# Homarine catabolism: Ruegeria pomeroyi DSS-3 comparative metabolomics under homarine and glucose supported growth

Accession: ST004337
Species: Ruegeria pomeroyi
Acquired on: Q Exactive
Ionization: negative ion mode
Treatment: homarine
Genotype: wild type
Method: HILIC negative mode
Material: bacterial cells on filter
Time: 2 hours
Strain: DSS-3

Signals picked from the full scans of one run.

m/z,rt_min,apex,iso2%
272.8833,2.93,4.3e4,-
226.9304,2.95,4.0e4,-
233.9238,2.96,4.9e4,-
171.1018,2.96,4.4e4,-
325.1843,2.98,6.4e4,-
157.0114,2.98,3.8e4,-
165.0190,2.98,3.7e4,-
286.9122,2.98,3.5e4,-
96.9762,2.99,3.9e5,-
119.0604,3.01,8.3e4,-
89.0133,3.01,6.1e4,-
216.0885,3.01,6.0e4,-
120.0193,3.01,5.1e4,-
110.0429,3.01,4.7e4,-
117.0545,3.01,3.9e4,-
339.1996,3.01,3.5e4,-
85.0395,3.03,3.9e4,-
61.0171,3.04,1.7e5,-
136.9904,3.04,7.8e4,-
248.0799,3.04,4.9e4,-
194.0755,3.06,4.8e4,-
164.0345,3.06,4.7e4,-
226.9242,3.06,4.6e4,-
154.0864,3.09,7.8e4,-
108.0384,3.09,4.1e4,-
103.0388,3.09,3.7e4,-
128.0534,3.10,7.3e4,-
474.2860,3.10,4.7e4,-
190.0728,3.14,6.2e4,-
140.0455,3.14,3.7e4,-
133.0396,3.15,4.9e4,-
160.0509,3.15,4.8e4,-
243.0177,3.15,4.5e4,-
185.0823,3.15,4.4e4,-
201.0774,3.15,4.0e4,-
96.9762,3.17,4.2e5,-
221.1543,3.18,1.0e5,-
80.9156,3.18,5.9e4,-
123.0665,3.18,5.6e4,-
156.0558,3.18,4.1e4,-
214.0813,3.20,1.3e5,-
130.0568,3.20,4.1e4,-
258.9212,3.22,5.7e4,-
61.0163,3.23,1.5e5,-
134.9720,3.25,4.4e4,-
61.0086,3.29,3.9e4,-
61.0259,3.31,5.2e4,-
66.0085,3.36,3.9e5,-
133.0508,3.36,3.9e5,-
122.0348,3.36,3.8e5,-
135.0665,3.36,3.3e5,-
147.0666,3.36,3.2e5,-
124.0505,3.36,3.1e5,-
131.0352,3.36,2.9e5,-
95.0238,3.36,2.7e5,-
175.0617,3.36,2.3e5,-
177.0773,3.36,2.3e5,-
134.0712,3.36,2.1e5,-
157.0510,3.36,2.1e5,-
162.0664,3.36,2.1e5,-
108.0191,3.36,1.9e5,-
173.0824,3.36,1.9e5,-
111.0188,3.36,1.8e5,-
149.0458,3.36,1.7e5,-
108.0555,3.36,1.7e5,-
202.0727,3.36,1.4e5,-
190.0727,3.36,1.2e5,-
137.0345,3.36,1.2e5,-
127.0501,3.36,1.2e5,-
189.0774,3.36,1.2e5,-
161.0460,3.36,1.2e5,-
198.0779,3.36,1.1e5,-
133.0396,3.36,1.1e5,-
216.0884,3.36,1.0e5,-
126.0297,3.36,1.0e5,-
152.0456,3.36,9.7e4,-
161.0824,3.36,9.1e4,-
104.0241,3.36,8.9e4,-
94.0285,3.36,8.3e4,-
135.0553,3.36,5.9e4,-
164.0820,3.36,5.5e4,-
191.0568,3.36,5.4e4,-
87.0188,3.36,5.4e4,-
138.0298,3.36,5.4e4,-
85.0395,3.36,5.4e4,-
225.0889,3.36,5.3e4,-
123.0665,3.36,4.5e4,-
286.9119,3.37,4.1e4,-
129.0547,3.37,4.1e4,-
61.0169,3.41,2.0e5,-
61.1153,3.41,1.0e5,-
152.0343,3.41,4.7e4,-
183.0669,3.41,4.7e4,-
148.1122,3.42,3.8e4,-
157.0115,3.42,3.6e4,-
292.1919,3.44,7.8e4,-
160.9717,3.45,6.9e4,-
89.0132,3.45,5.4e4,-
200.0935,3.45,4.7e4,-
61.0263,3.45,4.4e4,-
114.9349,3.45,4.3e4,-
118.0035,3.45,4.1e4,-
101.0232,3.48,9.9e4,-
250.1450,3.48,3.4e4,-
169.0690,3.50,1.4e5,-
135.0302,3.50,6.3e4,-
98.0347,3.50,5.9e4,-
164.0345,3.50,4.1e4,-
148.0619,3.50,3.5e4,-
112.0392,3.52,1.2e5,-
238.1277,3.52,5.7e4,-
159.0484,3.52,5.4e4,-
133.0590,3.53,5.7e4,-
84.0191,3.53,5.2e4,-
140.9851,3.53,4.9e4,-
139.0503,3.56,4.7e4,-
114.0549,3.56,4.5e4,-
191.0933,3.56,4.2e4,-
78.9176,3.56,4.2e4,-
146.0350,3.56,3.7e4,-
105.0446,3.58,2.6e5,-
130.0400,3.58,2.4e5,-
214.0811,3.58,1.2e5,-
184.0621,3.58,5.3e4,-
132.0194,3.58,4.3e4,-
150.9878,3.60,5.1e4,-
87.0188,3.60,3.7e4,-
84.9500,3.61,2.7e5,-
103.0388,3.61,5.1e4,-
226.9180,3.61,4.4e4,-
168.0658,3.64,1.3e5,-
174.9539,3.66,1.4e5,-
233.9239,3.66,4.6e4,-
71.0126,3.66,4.5e4,-
256.9196,3.66,4.2e4,-
311.9018,3.67,4.3e4,-
90.0085,3.69,1.1e5,-
164.0457,3.69,5.2e4,-
116.0341,3.69,3.8e4,-
168.9986,3.71,1.3e5,-
117.9276,3.71,5.5e4,-
134.9721,3.71,5.2e4,-
61.0175,3.72,1.6e5,-
116.9274,3.74,3.5e5,-
61.0166,3.74,2.2e5,-
87.0075,3.74,1.4e5,-
133.0590,3.74,5.4e4,-
155.0011,3.74,5.3e4,-
194.9393,3.75,1.3e5,-
72.9919,3.75,6.1e4,-
61.0259,3.75,4.7e4,-
156.0558,3.75,4.6e4,-
474.2861,3.75,4.5e4,-
135.9700,3.75,3.8e4,-
115.0389,3.77,1.2e5,-
195.9053,3.77,4.7e4,-
150.0551,3.77,3.4e4,-
133.0510,3.79,2.3e5,-
200.0936,3.79,7.9e4,-
185.0824,3.79,6.5e4,-
188.0570,3.79,5.3e4,-
61.0098,3.79,4.2e4,-
140.0094,3.79,3.9e4,-
272.8833,3.82,4.2e4,-
265.1574,3.82,3.6e4,-
160.0507,3.83,6.1e4,-
146.0238,3.83,4.3e4,-
114.9345,3.83,3.5e4,-
336.8986,3.85,6.3e4,-
134.0462,3.85,5.9e4,-
165.0774,3.85,5.6e4,-
216.0885,3.85,4.6e4,-
174.0774,3.85,4.6e4,-
163.0756,3.87,8.7e4,-
194.0755,3.87,6.0e4,-
66.0085,3.88,2.3e5,-
122.0349,3.88,1.6e5,-
61.0165,3.88,1.6e5,-
108.0191,3.88,1.4e5,-
67.0289,3.88,1.4e5,-
98.0348,3.88,7.9e4,-
120.0192,3.88,7.1e4,-
148.0620,3.88,6.9e4,-
132.0193,3.88,6.3e4,-
85.0395,3.88,4.6e4,-
108.0385,3.88,3.8e4,-
204.0887,3.88,3.5e4,-
101.0232,3.90,2.0e5,-
211.0971,3.90,4.9e4,-
61.0264,3.90,3.9e4,-
226.9113,3.93,5.6e4,-
233.9238,3.94,5.9e4,-
164.0344,3.94,4.3e4,-
160.0620,3.98,5.4e4,-
104.0242,3.98,5.4e4,-
173.9567,3.99,1.7e5,-
192.0520,3.99,8.2e4,-
310.9020,4.01,1.5e5,-
292.8915,4.01,1.2e5,-
165.0186,4.01,6.4e4,-
